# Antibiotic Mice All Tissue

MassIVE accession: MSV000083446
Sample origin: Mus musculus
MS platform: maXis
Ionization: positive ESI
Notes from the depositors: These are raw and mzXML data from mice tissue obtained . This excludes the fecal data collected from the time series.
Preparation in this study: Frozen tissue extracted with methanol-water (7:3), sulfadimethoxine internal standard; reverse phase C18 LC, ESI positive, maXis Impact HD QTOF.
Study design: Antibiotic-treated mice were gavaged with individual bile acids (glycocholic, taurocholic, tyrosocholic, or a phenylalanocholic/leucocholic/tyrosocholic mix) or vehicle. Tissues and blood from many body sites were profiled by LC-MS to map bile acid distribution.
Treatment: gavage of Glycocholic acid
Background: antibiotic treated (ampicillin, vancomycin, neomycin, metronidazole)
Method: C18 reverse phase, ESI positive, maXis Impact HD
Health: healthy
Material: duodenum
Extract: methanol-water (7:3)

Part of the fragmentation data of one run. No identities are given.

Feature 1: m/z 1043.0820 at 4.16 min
- 480.2769 / 1.000
- 1031.5912 / 0.660
- 481.2829 / 0.462
- 538.2781 / 0.413
- 1032.5852 / 0.339
- 498.2894 / 0.284
- 516.2976 / 0.258
- 1033.6010 / 0.254
- 462.2654 / 0.218
- 499.2905 / 0.183

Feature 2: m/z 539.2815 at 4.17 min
- 148.0044 / 1.000
- 502.2516 / 0.134
- 229.1510 / 0.117
- 520.2648 / 0.117
- 215.1428 / 0.091
- 129.1025 / 0.082
- 413.2641 / 0.078
- 484.2397 / 0.073
- 253.0914 / 0.072
- 187.1506 / 0.069

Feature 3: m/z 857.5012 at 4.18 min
- 480.2767 / 1.000
- 498.2829 / 0.380
- 481.2836 / 0.289
- 462.2626 / 0.259
- 454.2657 / 0.181
- 463.2716 / 0.166
- 355.2550 / 0.159
- 126.0215 / 0.145
- 516.2857 / 0.119
- 499.2851 / 0.104

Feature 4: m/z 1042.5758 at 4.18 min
- 480.2766 / 1.000
- 538.2814 / 0.342
- 481.2779 / 0.264
- 498.2857 / 0.241
- 462.2641 / 0.186
- 539.2750 / 0.121
- 1031.5952 / 0.095
- 516.3006 / 0.080
- 463.2665 / 0.066
- 482.2772 / 0.061

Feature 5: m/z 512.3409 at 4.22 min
- 126.0215 / 1.000
- 159.1164 / 0.271
- 337.2526 / 0.217
- 173.1307 / 0.211
- 229.1512 / 0.174
- 147.1159 / 0.171
- 355.2624 / 0.163
- 135.1151 / 0.149
- 208.0654 / 0.148
- 319.2441 / 0.140

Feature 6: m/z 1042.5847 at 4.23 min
- 480.2766 / 1.000
- 1031.5931 / 0.552
- 538.2820 / 0.440
- 481.2832 / 0.405
- 498.2862 / 0.346
- 516.3032 / 0.215
- 517.2994 / 0.193
- 539.2867 / 0.178
- 1032.6014 / 0.162
- 462.2711 / 0.140

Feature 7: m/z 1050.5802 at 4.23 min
- 480.2730 / 1.000
- 498.2822 / 0.381
- 1031.5862 / 0.356
- 538.2687 / 0.283
- 481.2876 / 0.259
- 532.2949 / 0.224
- 516.3090 / 0.179
- 532.2567 / 0.174
- 539.2731 / 0.142
- 463.2679 / 0.134

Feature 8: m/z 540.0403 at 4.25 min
- 148.0029 / 1.000
- 502.2570 / 0.599
- 520.2681 / 0.361
- 538.2822 / 0.360
- 120.0809 / 0.249
- 521.2706 / 0.186
- 484.2503 / 0.150
- 503.2595 / 0.127
- 229.1490 / 0.121
- 485.2502 / 0.113

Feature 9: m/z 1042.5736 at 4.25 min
- 480.2713 / 1.000
- 1031.5996 / 0.486
- 538.2697 / 0.370
- 481.2758 / 0.353
- 1032.5940 / 0.342
- 498.2885 / 0.323
- 1033.5750 / 0.246
- 532.2869 / 0.227
- 462.2668 / 0.178
- 516.2955 / 0.152

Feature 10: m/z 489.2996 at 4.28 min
- 263.1383 / 1.000
- 120.0787 / 0.293
- 211.1450 / 0.285
- 156.0744 / 0.212
- 129.1027 / 0.198
- 110.0729 / 0.196
- 229.1187 / 0.180
- 199.1757 / 0.140
- 363.2320 / 0.131
- 261.1580 / 0.130

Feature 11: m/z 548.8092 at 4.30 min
- 263.1375 / 1.000
- 264.1383 / 0.140
- 494.2709 / 0.119
- 237.1348 / 0.076
- 187.1044 / 0.070
- 129.1009 / 0.065
- 185.1682 / 0.063
- 120.0802 / 0.055
- 110.0722 / 0.053
- 324.1611 / 0.049

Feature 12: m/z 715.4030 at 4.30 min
- 229.1531 / 1.000
- 480.2756 / 0.401
- 143.1149 / 0.231
- 676.3641 / 0.230
- 86.0953 / 0.227
- 200.1380 / 0.214
- 213.1556 / 0.199
- 228.1311 / 0.197
- 173.1293 / 0.173
- 120.0831 / 0.171

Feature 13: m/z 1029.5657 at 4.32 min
- 480.2728 / 1.000
- 496.2718 / 0.771
- 498.2784 / 0.388
- 514.2787 / 0.341
- 478.2592 / 0.277
- 481.2776 / 0.229
- 462.2620 / 0.204
- 499.2835 / 0.165
- 497.2755 / 0.163
- 460.2470 / 0.115

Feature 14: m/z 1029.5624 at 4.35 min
- 480.2733 / 1.000
- 496.2678 / 0.807
- 462.2633 / 0.805
- 498.2830 / 0.426
- 481.2788 / 0.331
- 497.2754 / 0.263
- 478.2571 / 0.221
- 463.2658 / 0.197
- 516.3008 / 0.130
- 126.0220 / 0.124

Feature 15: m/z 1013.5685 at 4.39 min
- 462.2624 / 1.000
- 498.2824 / 0.846
- 480.2724 / 0.789
- 516.2950 / 0.403
- 464.2746 / 0.257
- 463.2670 / 0.254
- 496.2682 / 0.239
- 481.2757 / 0.221
- 499.2870 / 0.208
- 478.2570 / 0.125

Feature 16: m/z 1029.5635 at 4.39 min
- 462.2634 / 1.000
- 498.2845 / 0.941
- 480.2740 / 0.938
- 516.2950 / 0.518
- 463.2673 / 0.283
- 499.2867 / 0.262
- 481.2774 / 0.235
- 517.2968 / 0.139
- 496.2689 / 0.126
- 478.2589 / 0.078

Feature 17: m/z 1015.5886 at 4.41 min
- 462.2626 / 1.000
- 480.2746 / 0.670
- 498.2851 / 0.559
- 463.2662 / 0.298
- 516.2970 / 0.230
- 481.2756 / 0.209
- 499.2891 / 0.165
- 337.2490 / 0.123
- 464.2688 / 0.120
- 517.2977 / 0.079

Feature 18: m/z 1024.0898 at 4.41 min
- 516.2955 / 1.000
- 498.2832 / 0.805
- 462.2603 / 0.345
- 1015.5956 / 0.329
- 517.3012 / 0.323
- 499.2928 / 0.313
- 480.2720 / 0.301
- 1016.5966 / 0.277
- 481.2820 / 0.175
- 1017.5989 / 0.164

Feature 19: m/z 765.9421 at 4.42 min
- 462.2622 / 1.000
- 498.2822 / 0.635
- 480.2723 / 0.617
- 516.2979 / 0.266
- 463.2698 / 0.254
- 464.2722 / 0.198
- 499.2895 / 0.195
- 481.2752 / 0.160
- 517.2952 / 0.130
- 337.2446 / 0.090

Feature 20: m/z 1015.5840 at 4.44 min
- 462.2633 / 1.000
- 480.2776 / 0.674
- 498.2829 / 0.611
- 463.2685 / 0.333
- 516.2990 / 0.225
- 481.2759 / 0.199
- 499.2805 / 0.156
- 464.2650 / 0.132
- 337.2467 / 0.126
- 517.2936 / 0.089

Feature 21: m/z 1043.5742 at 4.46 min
- 1031.5781 / 1.000
- 1032.5879 / 0.662
- 498.2829 / 0.518
- 516.2914 / 0.512
- 1033.5751 / 0.341
- 462.2640 / 0.288
- 533.3199 / 0.224
- 538.2750 / 0.220
- 480.2711 / 0.218
- 517.2944 / 0.201

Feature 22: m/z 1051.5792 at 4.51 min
- 462.2631 / 1.000
- 538.2779 / 0.859
- 480.2770 / 0.826
- 498.2841 / 0.815
- 516.2935 / 0.755
- 517.3035 / 0.354
- 1032.5847 / 0.347
- 499.2896 / 0.343
- 1031.6016 / 0.309
- 463.2640 / 0.275

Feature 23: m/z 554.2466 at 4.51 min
- 554.2437 / 1.000
- 536.2133 / 0.189
- 518.1898 / 0.125
- 156.0746 / 0.114
- 347.1852 / 0.100
- 129.1010 / 0.090
- 201.1101 / 0.080
- 326.1751 / 0.073
- 120.0792 / 0.062
- 337.2530 / 0.060

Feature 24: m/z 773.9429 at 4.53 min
- 462.2637 / 1.000
- 480.2746 / 0.741
- 498.2848 / 0.667
- 516.2943 / 0.370
- 463.2670 / 0.299
- 499.2888 / 0.220
- 481.2786 / 0.215
- 517.2986 / 0.122
- 337.2500 / 0.095
- 464.2631 / 0.074

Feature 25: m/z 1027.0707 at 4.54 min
- 498.2827 / 1.000
- 516.2947 / 0.940
- 480.2740 / 0.482
- 462.2628 / 0.294
- 499.2909 / 0.098
- 517.2980 / 0.088
- 1013.5698 / 0.083
- 463.2671 / 0.048
- 481.2820 / 0.040

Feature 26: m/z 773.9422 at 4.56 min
- 462.2656 / 1.000
- 498.2867 / 0.772
- 480.2757 / 0.735
- 516.2972 / 0.369
- 463.2681 / 0.293
- 499.2884 / 0.206
- 481.2785 / 0.202
- 517.2994 / 0.123
- 337.2503 / 0.092
- 464.2663 / 0.085

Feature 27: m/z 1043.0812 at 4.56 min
- 1031.5818 / 1.000
- 1032.5854 / 0.678
- 516.2949 / 0.570
- 498.2816 / 0.362
- 1033.5837 / 0.250
- 533.3237 / 0.238
- 538.2726 / 0.206
- 462.2559 / 0.203
- 480.2764 / 0.189
- 499.2880 / 0.166

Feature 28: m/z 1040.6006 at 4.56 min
- 1031.5852 / 1.000
- 516.3022 / 0.599
- 1032.5891 / 0.556
- 498.2876 / 0.514
- 1033.5869 / 0.359
- 462.2643 / 0.331
- 533.3162 / 0.299
- 480.2771 / 0.280
- 538.2854 / 0.242
- 517.2964 / 0.218

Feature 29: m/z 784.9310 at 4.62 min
- 462.2629 / 1.000
- 538.2737 / 0.915
- 480.2762 / 0.709
- 498.2789 / 0.542
- 539.2820 / 0.357
- 516.2924 / 0.266
- 463.2653 / 0.235
- 481.2720 / 0.235
- 540.2621 / 0.144
- 464.2605 / 0.104

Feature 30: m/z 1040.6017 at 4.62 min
- 1031.5846 / 1.000
- 498.2781 / 0.455
- 462.2601 / 0.407
- 1032.5747 / 0.360
- 516.2961 / 0.353
- 480.2726 / 0.313
- 538.2791 / 0.250
- 1032.4984 / 0.235
- 1033.5862 / 0.215
- 533.3267 / 0.176
